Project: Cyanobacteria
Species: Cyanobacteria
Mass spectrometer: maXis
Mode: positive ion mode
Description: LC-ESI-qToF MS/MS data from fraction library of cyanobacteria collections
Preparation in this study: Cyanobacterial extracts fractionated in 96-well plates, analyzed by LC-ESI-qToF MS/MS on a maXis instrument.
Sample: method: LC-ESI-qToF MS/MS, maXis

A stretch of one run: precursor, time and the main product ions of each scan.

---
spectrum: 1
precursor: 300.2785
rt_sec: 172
mz: [102.1279,106.0120,107.8644,124.0779,136.0485,140.1408,142.8786,152.1456,161.0962,170.8735,174.0965,180.1010,181.0478,220.2164,235.1618,260.9008,263.7291,282.1885,283.1950,294.1595,298.2422,300.2771]
intensity: [8,8,9,13,9,14,9,8,17,9,9,8,9,8,14,9,12,15,9,9,11,100]

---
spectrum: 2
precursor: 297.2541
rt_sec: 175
mz: [58.0547,109.0602,152.1423,169.1267,179.0951,184.9732,189.0067,200.9701,218.7799,219.1010,222.1430,236.0963,252.0900,253.0499,274.0732,277.1097,279.1207,281.0932,294.2102,295.1818,295.2363,297.2515]
intensity: [9,8,11,10,9,8,10,8,8,17,9,8,8,9,8,14,11,10,9,20,20,100]

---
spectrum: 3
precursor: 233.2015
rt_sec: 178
mz: [56.9093,97.9927,102.9944,105.0678,110.1249,113.0579,134.0268,144.0584,148.8637,155.1082,158.9867,169.0361,172.0826,173.9991,178.0545,178.9167,191.0700,196.9834,199.1065,203.1174,231.1781,233.1995]
intensity: [6,7,7,15,9,7,7,7,7,8,7,7,7,8,9,7,6,8,9,8,18,100]

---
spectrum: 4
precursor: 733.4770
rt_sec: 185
mz: [72.0843,139.0947,215.1241,304.1526,311.1938,313.1455,336.1805,337.1833,339.1207,398.1981,410.1563,458.2538,459.2475,517.2856,521.3187,526.2287,553.3836,701.4451,702.4536,703.4422,731.3494,733.4721]
intensity: [5,5,5,16,5,8,26,6,5,5,5,13,5,6,16,5,10,23,5,7,8,100]

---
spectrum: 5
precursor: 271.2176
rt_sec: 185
mz: [89.8922,105.0716,107.0471,109.0955,131.0435,165.0668,167.0366,167.1549,173.0918,181.0501,187.0716,191.9265,201.1406,212.0640,212.1510,215.1446,226.0999,228.0945,240.1658,244.1116,268.7318,271.2162]
intensity: [8,22,9,11,8,7,10,10,8,8,7,8,10,9,9,7,8,9,7,8,8,100]

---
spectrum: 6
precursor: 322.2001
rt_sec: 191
mz: [95.0521,129.0940,131.0886,147.0797,153.0969,183.0988,193.1312,204.1049,219.1315,221.1509,227.1553,247.1323,279.1918,286.1689,303.0592,304.1829,309.8375,320.1745,320.2139,320.2567,320.2974,322.1979]
intensity: [5,5,5,5,5,5,5,5,5,5,5,11,5,5,5,6,5,6,6,7,22,100]

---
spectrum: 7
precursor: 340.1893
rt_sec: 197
mz: [109.1018,125.0574,127.1157,128.0622,143.8268,157.1300,162.9745,180.9832,184.0215,187.0770,219.0979,225.9114,227.0826,227.1246,248.0957,248.1208,264.8631,284.0843,305.1389,320.1831,322.2306,340.1866]
intensity: [7,8,7,8,7,8,9,8,8,8,8,7,8,8,8,8,7,7,8,9,9,100]

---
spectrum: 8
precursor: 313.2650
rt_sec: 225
mz: [111.1151,143.0330,172.0434,173.0981,195.0495,199.1469,199.9950,213.1235,217.1191,225.1284,227.1172,251.1870,268.7057,274.1654,277.1859,281.9314,284.2018,288.1614,297.1893,307.0820,311.2510,313.2626]
intensity: [12,12,12,13,13,17,12,15,20,18,12,12,14,13,13,13,13,13,15,12,16,100]

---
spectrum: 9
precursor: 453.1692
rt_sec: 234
mz: [104.1064,133.0631,138.0966,171.1127,180.9860,189.0985,189.1737,214.1300,229.9290,252.0332,265.1058,297.1742,321.0849,387.0164,395.2155,404.1746,416.2030,421.0999,433.2224,450.2314,451.2910,453.1678]
intensity: [3,3,4,4,3,3,3,4,3,4,3,4,3,3,4,3,3,4,3,5,5,100]

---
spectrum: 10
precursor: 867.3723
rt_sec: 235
mz: [159.1223,176.0372,274.9207,277.0998,333.8598,341.1361,366.2032,377.1271,424.5132,437.1940,439.2061,453.1667,454.1698,455.1702,456.1672,497.1607,615.2599,618.9335,725.3063,760.9290,784.9715,865.2574]
intensity: [9,8,9,7,8,8,7,7,7,43,8,100,34,16,16,7,7,7,8,8,8,7]

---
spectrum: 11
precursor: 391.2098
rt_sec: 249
mz: [135.0387,151.0344,152.0416,175.0707,187.0662,191.0693,193.0824,199.0720,205.0831,231.0981,245.1161,247.1296,269.1550,285.1092,286.1162,287.1603,288.1648,303.1196,304.1242,305.1295,357.2018,389.1930]
intensity: [10,19,8,14,8,17,17,14,9,13,16,37,9,10,15,28,11,100,15,17,30,11]

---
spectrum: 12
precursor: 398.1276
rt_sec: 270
mz: [208.9943,278.0801,280.0949,295.1190,296.1321,297.0999,306.0809,308.0918,323.1188,324.0894,325.1038,326.0965,335.0797,338.0957,339.1140,340.1229,341.1218,355.1437,367.1075,367.1712,368.1103,398.1254]
intensity: [9,8,10,9,9,8,8,20,31,12,8,9,11,12,18,16,16,15,100,8,22,80]
